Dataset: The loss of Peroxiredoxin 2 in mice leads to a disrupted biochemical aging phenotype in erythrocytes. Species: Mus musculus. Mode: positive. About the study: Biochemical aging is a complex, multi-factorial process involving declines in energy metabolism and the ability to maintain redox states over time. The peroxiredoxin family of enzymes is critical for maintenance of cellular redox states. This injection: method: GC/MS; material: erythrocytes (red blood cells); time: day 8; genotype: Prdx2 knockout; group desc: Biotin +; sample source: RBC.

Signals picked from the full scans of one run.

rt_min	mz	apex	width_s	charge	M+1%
3.03	167.4	2.3e6	1	-	-
3.03	255.9	2.3e6	1	-	-
3.04	204.6	3.3e5	2	-	-
3.05	221.1	9.7e7	1	1	22
3.05	205.1	6.9e6	1	1	23
3.05	220.1	4.1e6	1	-	-
3.05	191.1	3.4e6	1	-	-
3.05	219.5	3.1e6	1	-	-
3.05	218.7	1.9e6	1	-	-
3.05	95.0	1.4e6	2	-	-
3.05	217.8	8.4e5	1	-	-
3.05	217.1	3.3e5	1	-	-
3.07	72.0	8.2e6	2	-	-
3.11	130.1	4.4e6	2	-	-
3.11	144.2	1.5e6	2	-	-
3.11	129.4	6.4e5	2	-	-
3.11	159.1	3.1e5	1	1	12
3.13	244.2	3.7e5	1	1	19
3.14	151.1	8.6e5	1	-	-
3.17	72.0	1.9e6	2	-	-
3.17	147.1	9.6e6	1	1	17
3.17	153.0	5.1e6	1	-	-
3.17	155.0	2.0e6	1	1	10
3.17	154.1	1.1e6	1	-	-
3.17	66.1	1.1e6	1	-	-
3.17	181.0	8.7e5	1	1	22
3.17	131.1	8.4e5	1	-	-
3.17	146.1	7.0e5	1	-	-
3.17	137.0	3.8e5	1	-	-
3.17	145.3	3.7e5	1	-	-
3.17	151.1	3.6e5	1	-	-
3.17	93.1	3.5e5	2	-	-
3.17	117.0	3.4e5	1	1	17
3.17	52.1	3.3e5	1	-	-
3.17	183.1	3.2e5	1	1	16
3.18	152.2	2.8e5	1	-	-
3.20	116.1	4.3e5	1	-	-
3.26	206.8	3.0e5	1	-	-
3.29	56.1	1.2e6	1	-	-
3.29	69.1	6.6e5	2	-	-
